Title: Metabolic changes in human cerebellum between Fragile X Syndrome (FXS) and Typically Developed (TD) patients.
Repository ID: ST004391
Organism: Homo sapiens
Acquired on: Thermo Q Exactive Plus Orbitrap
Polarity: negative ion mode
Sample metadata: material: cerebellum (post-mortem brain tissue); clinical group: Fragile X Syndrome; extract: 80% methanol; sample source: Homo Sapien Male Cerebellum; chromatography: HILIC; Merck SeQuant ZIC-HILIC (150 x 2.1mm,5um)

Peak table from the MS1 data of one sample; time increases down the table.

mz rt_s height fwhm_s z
200.094 202 4.3e4 12 -
190.073 202 4.2e4 19 -
108.055 202 4.1e4 12 -
152.046 202 4.0e4 6 -
146.035 202 4.0e4 18 -
135.055 202 3.5e4 10 -
140.046 202 3.4e4 13 -
138.030 202 3.4e4 9 -
931.497 202 3.1e4 16 -
139.006 202 3.0e4 29 -
162.078 202 3.0e4 9 -
115.050 202 2.9e4 12 -
116.034 202 2.6e4 18 -
142.050 202 2.1e4 20 -
122.032 202 2.0e4 41 -
201.124 203 5.5e4 28 -
99.044 203 1.9e4 13 -
106.917 204 2.9e4 13 -
118.932 206 2.8e4 69 -
172.142 206 2.4e4 53 -
131.035 207 1.8e5 6 -
130.040 207 1.5e5 6 -
121.051 207 1.2e5 19 -
118.040 207 1.2e5 6 -
175.062 207 8.8e4 6 -
151.050 207 8.5e4 13 -
187.062 207 5.8e4 21 -
202.073 207 5.6e4 6 -
173.046 207 5.6e4 19 -
228.089 207 5.4e4 3 -
212.094 207 5.0e4 6 -
93.008 207 4.6e4 12 -
116.024 207 4.5e4 4 -
133.040 207 3.8e4 7 -
203.093 207 3.4e4 18 -
196.062 207 3.3e4 4 -
119.060 207 3.2e4 6 -
146.054 207 2.9e4 18 -
215.093 207 1.9e4 10 -
267.100 207 1.9e4 6 -
166.914 209 2.6e4 16 -
156.920 209 2.5e4 34 -
183.138 209 2.0e4 7 -
100.003 209 1.9e4 22 -
110.975 210 2.5e4 32 -
151.039 210 1.9e4 9 -
221.093 212 4.8e4 19 1
213.149 212 2.2e4 18 -
127.039 212 2.1e4 7 -
100.984 213 1.2e5 15 -
139.075 213 3.6e4 7 -
396.146 213 2.5e4 78 -
173.118 213 2.3e4 78 -
176.038 213 2.0e4 13 -
213.143 213 1.9e4 7 -
122.024 215 2.0e4 32 -
124.000 215 1.9e4 7 -
231.135 216 5.9e4 35 -
186.114 216 2.7e4 12 -
168.999 216 2.5e4 18 -
174.078 216 2.3e4 6 -
131.035 218 1.8e5 6 -
130.040 218 1.8e5 6 -
159.067 218 1.7e5 6 -
157.051 218 1.6e5 7 -
136.051 218 1.6e5 6 -
186.078 218 1.5e5 6 -
163.062 218 1.5e5 7 -
133.051 218 1.4e5 6 -
162.066 218 1.2e5 6 -
124.050 218 1.1e5 6 -
175.062 218 1.0e5 7 -
189.077 218 9.2e4 6 -
198.078 218 8.5e4 7 -
146.071 218 8.4e4 7 -
138.066 218 7.4e4 7 -
172.062 218 7.3e4 6 -
210.078 218 7.0e4 6 -
213.089 218 6.8e4 7 -
110.035 218 6.5e4 7 -
144.056 218 6.5e4 7 -
149.046 218 5.9e4 7 -
152.046 218 5.5e4 6 -
93.008 218 5.3e4 7 -
202.073 218 5.1e4 6 -
200.094 218 4.7e4 6 -
133.040 218 4.6e4 6 -
190.073 218 4.5e4 7 -
161.082 218 4.4e4 6 -
228.089 218 4.4e4 4 -
135.055 218 4.3e4 7 -
165.077 218 4.1e4 7 -
119.060 218 3.8e4 6 -
108.056 218 3.8e4 9 -
255.100 218 3.4e4 4 -
119.024 218 3.2e4 9 -
174.066 218 3.2e4 6 -
164.046 218 3.2e4 9 -
110.043 218 3.1e4 10 -
162.078 218 3.0e4 7 -
243.100 218 2.9e4 4 -
224.094 218 2.9e4 3 -
223.074 218 2.3e4 4 -
158.071 218 2.2e4 7 -
232.084 218 2.0e4 4 -
87.044 219 1.3e5 83 -
139.006 219 2.4e4 21 -
145.086 221 2.2e4 19 -
133.065 221 2.1e4 26 -
138.019 222 2.0e4 34 -
199.097 223 2.6e4 40 -
82.953 223 2.3e4 6 -
97.028 225 3.1e4 7 -
207.139 225 2.6e4 19 -
155.070 225 2.5e4 16 -
91.029 226 1.7e5 9 -
157.051 226 1.7e5 6 -
186.078 226 1.1e5 6 -
173.046 226 6.3e4 6 -
214.072 226 3.7e4 4 -
218.969 226 3.3e4 53 -
113.023 226 2.1e4 9 -
257.116 226 2.0e4 4 -
213.143 228 2.1e4 15 -
146.060 228 1.8e4 19 -
250.037 229 2.2e4 7 -
177.022 231 6.8e4 15 -
152.001 231 2.5e4 6 -
99.044 231 1.8e4 15 -
192.033 232 5.4e4 19 -
140.071 232 2.6e4 53 -
169.086 232 2.1e4 16 -
122.032 232 1.8e4 6 -
212.002 234 5.3e4 10 -
122.035 235 1.8e5 7 -
133.051 235 1.8e5 9 -
124.050 235 1.7e5 4 -
118.040 235 1.6e5 9 -
75.007 235 1.5e5 56 -
147.067 235 1.5e5 7 -
198.078 235 1.4e5 9 -
189.077 235 1.4e5 9 -
110.035 235 1.3e5 9 -
172.062 235 1.2e5 7 -
108.019 235 1.1e5 9 -
177.077 235 1.1e5 7 -
173.082 235 1.0e5 9 -
111.055 235 1.0e5 10 -
225.089 235 1.0e5 4 -
144.056 235 1.0e5 9 -
149.046 235 1.0e5 9 -
187.062 235 9.8e4 9 -
213.089 235 9.5e4 7 -
173.046 235 9.0e4 9 -
190.073 235 8.4e4 7 -
212.094 235 8.3e4 6 -
97.039 235 8.1e4 9 -
164.046 235 7.8e4 7 -
93.008 235 7.2e4 9 -
184.062 235 7.2e4 9 -
134.071 235 7.1e4 7 -
160.051 235 7.1e4 7 -
200.094 235 7.1e4 7 -
191.093 235 7.1e4 6 -
165.077 235 6.7e4 7 -
96.055 235 6.7e4 9 -
151.050 235 6.5e4 6 -
210.078 235 6.4e4 10 -
108.055 235 6.4e4 9 -
174.078 235 6.3e4 7 -
216.089 235 6.3e4 7 -
228.089 235 6.2e4 4 -
188.057 235 6.1e4 7 -
119.024 235 5.9e4 7 -
146.035 235 5.9e4 7 -
237.089 235 5.8e4 3 -
116.024 235 5.7e4 7 -
204.089 235 5.5e4 7 -
150.030 235 5.5e4 7 -
203.093 235 5.5e4 9 -
183.067 235 5.3e4 7 -
94.003 235 5.2e4 6 -
113.035 235 5.0e4 7 -
239.105 235 5.0e4 3 -
151.062 235 5.0e4 6 -
164.082 235 4.8e4 7 -
133.040 235 4.8e4 7 -
156.056 235 4.6e4 7 -
199.062 235 4.2e4 7 -
139.050 235 4.2e4 7 -
110.024 235 4.1e4 10 -
140.045 235 4.0e4 7 -
229.084 235 4.0e4 4 -
232.084 235 3.7e4 4 -
230.105 235 3.6e4 4 -
98.035 235 3.5e4 6 -
226.073 235 3.2e4 4 -
151.039 235 3.0e4 10 -
227.105 235 2.9e4 4 -
257.116 235 2.6e4 4 -
223.073 235 2.5e4 4 -
253.085 235 2.3e4 4 -
227.068 235 2.2e4 4 -
200.173 235 2.2e4 19 -
278.116 235 2.0e4 4 -
267.100 235 2.0e4 4 -
240.089 235 2.0e4 9 -
221.104 235 1.9e4 4 -
256.085 235 1.9e4 6 -
244.120 235 1.9e4 4 -
245.115 235 1.8e4 3 -
269.116 235 1.8e4 5 -
82.040 237 1.4e5 10 -
76.003 237 7.3e4 6 -
95.979 237 2.7e4 42 -
116.034 237 2.7e4 10 -
100.003 237 1.9e4 9 -
121.028 238 1.8e5 9 -
116.071 238 2.2e4 7 -
186.114 238 2.0e4 16 -
93.016 240 2.2e4 13 -
152.071 240 1.9e4 7 -
145.086 241 2.2e4 10 -
168.102 241 1.9e4 10 -
116.923 241 1.9e4 6 -
144.110 243 2.5e4 119 -
272.019 243 2.1e4 4 -
252.088 244 3.0e4 16 -
143.034 244 2.9e4 9 -
97.028 244 2.6e4 6 -
82.953 244 2.2e4 23 -
281.213 244 2.0e4 7 -
189.077 245 1.8e5 6 -
198.078 245 1.6e5 6 -
213.089 245 1.3e5 6 -
187.062 245 1.3e5 6 -
216.089 245 1.1e5 6 -
210.078 245 1.1e5 6 -
173.046 245 1.1e5 6 -
146.035 245 9.2e4 6 -
160.051 245 8.7e4 6 -
201.077 245 8.6e4 6 -
228.089 245 8.2e4 4 -
225.089 245 8.1e4 3 -
243.100 245 6.4e4 4 -
230.105 245 5.4e4 4 -
227.105 245 5.3e4 4 -
237.090 245 5.1e4 3 -
239.105 245 4.7e4 4 -
224.094 245 4.7e4 3 -
251.104 245 4.7e4 19 -
241.084 245 4.6e4 4 -
242.105 245 4.6e4 4 -
255.100 245 4.3e4 4 -
266.116 245 4.1e4 3 -
229.084 245 4.0e4 4 -
267.100 245 3.8e4 6 -
253.084 245 3.6e4 6 -
252.101 245 3.4e4 4 -
269.116 245 3.4e4 3 -
223.074 245 3.4e4 4 -
257.116 245 3.4e4 4 -
226.109 245 3.3e4 4 -
230.068 245 3.3e4 3 -
253.121 245 3.1e4 4 -
278.116 245 2.9e4 4 -
232.084 245 2.8e4 4 -
240.089 245 2.7e4 4 -
264.101 245 2.7e4 4 -
222.078 245 2.7e4 4 -
240.100 245 2.7e4 3 -
226.073 245 2.6e4 4 -
254.105 245 2.4e4 4 -
246.100 245 2.4e4 3 -
265.121 245 2.4e4 4 -
254.116 245 2.3e4 3 -
244.120 245 2.2e4 4 -
244.084 245 2.2e4 4 -
271.095 245 2.1e4 4 -
241.121 245 2.1e4 3 -
271.132 245 2.1e4 3 -
258.100 245 2.0e4 4 -
294.111 245 1.9e4 3 -
285.111 245 1.9e4 3 -
111.044 245 1.8e4 18 -
296.127 245 1.8e4 4 -
187.108 247 1.2e5 31 -
137.060 247 3.0e4 40 -
213.143 247 1.9e4 12 -
136.996 248 2.5e4 21 -
150.001 248 1.9e4 13 -
116.931 248 1.8e4 6 -
194.876 250 2.1e4 6 -
82.960 250 1.8e4 7 -
72.008 251 3.4e4 47 -
173.118 251 2.3e4 13 -
151.039 251 2.1e4 13 -
116.071 251 1.9e4 9 -
110.975 253 3.2e4 57 -
131.070 253 2.9e4 12 -
156.920 253 2.7e4 40 -
172.105 253 1.8e4 7 -
249.063 254 4.4e4 9 -
207.139 254 2.7e4 42 -
172.142 254 2.3e4 32 -
116.923 254 2.1e4 12 -
116.034 254 2.1e4 10 -
99.044 254 2.0e4 13 -
75.007 256 1.4e5 9 -
228.089 256 5.8e4 4 -
151.050 256 4.5e4 20 -
267.147 256 2.5e4 22 -
199.097 256 2.3e4 13 -
226.085 256 2.0e4 6 -
217.119 257 1.4e5 23 1
138.019 257 2.0e4 15 -
210.078 259 9.6e4 12 -
216.089 259 9.0e4 19 -
183.067 259 7.4e4 19 -
228.089 259 7.3e4 3 -
255.100 259 5.6e4 6 -
241.084 259 5.1e4 4 -
239.105 259 5.0e4 4 -
230.105 259 4.8e4 3 -
223.074 259 4.7e4 5 -
243.100 259 4.5e4 3 -
229.084 259 4.0e4 7 -
257.115 259 3.2e4 3 -
226.073 259 2.8e4 7 -
264.101 259 2.6e4 6 -
282.111 259 2.5e4 6 -
253.084 259 2.4e4 6 -
227.069 259 2.3e4 3 -
240.100 259 2.2e4 10 -
244.084 259 2.2e4 4 -
222.078 259 2.2e4 7 -
249.090 259 2.1e4 4 -
192.911 259 1.8e4 6 -
198.078 260 1.6e5 10 -
189.078 260 1.5e5 13 -
190.073 260 1.0e5 12 -
213.089 260 9.7e4 13 -
200.094 260 9.1e4 12 -
158.046 260 8.2e4 10 -
184.062 260 8.0e4 12 -
191.093 260 6.9e4 12 -
188.057 260 6.7e4 9 -
212.094 260 6.5e4 12 -
119.024 260 6.1e4 12 -
204.089 260 5.9e4 12 -
196.062 260 5.5e4 12 -
164.082 260 5.3e4 13 -
200.057 260 4.4e4 19 -
162.030 260 3.8e4 12 -
138.066 262 1.9e5 12 -
81.044 262 1.8e5 6 -
99.019 262 1.8e5 6 -
177.077 262 1.7e5 12 -
110.035 262 1.7e5 12 -
108.019 262 1.7e5 6 -
149.046 262 1.6e5 12 -
173.082 262 1.6e5 12 -
125.035 262 1.6e5 6 -
86.023 262 1.5e5 6 -
202.073 262 1.5e5 12 -
95.024 262 1.4e5 7 -
146.071 262 1.4e5 13 -
144.056 262 1.4e5 13 -
172.062 262 1.4e5 19 -
114.019 262 1.3e5 6 -
134.071 262 1.3e5 12 -
187.062 262 1.3e5 12 -
121.040 262 1.2e5 20 -
97.039 262 1.2e5 6 -
152.046 262 1.2e5 6 -
137.035 262 1.1e5 22 -
173.046 262 1.1e5 12 -
146.035 262 1.0e5 12 -
161.046 262 1.0e5 12 -
161.082 262 9.9e4 12 -
160.051 262 9.8e4 12 -
108.056 262 9.7e4 12 -
135.055 262 9.5e4 12 -
160.062 262 9.2e4 6 -
225.089 262 9.1e4 3 -
116.024 262 9.1e4 12 -
138.030 262 8.3e4 10 -
166.061 262 8.2e4 10 -
96.055 262 8.1e4 13 -
123.019 262 8.0e4 12 -
164.046 262 7.9e4 12 -
174.078 262 7.9e4 6 -
135.030 262 7.8e4 12 -
165.077 262 7.3e4 20 -
113.034 262 6.9e4 12 -
135.067 262 6.8e4 12 -
150.030 262 6.6e4 12 -
139.050 262 6.4e4 12 -
100.039 262 6.2e4 13 -
191.057 262 5.9e4 13 -
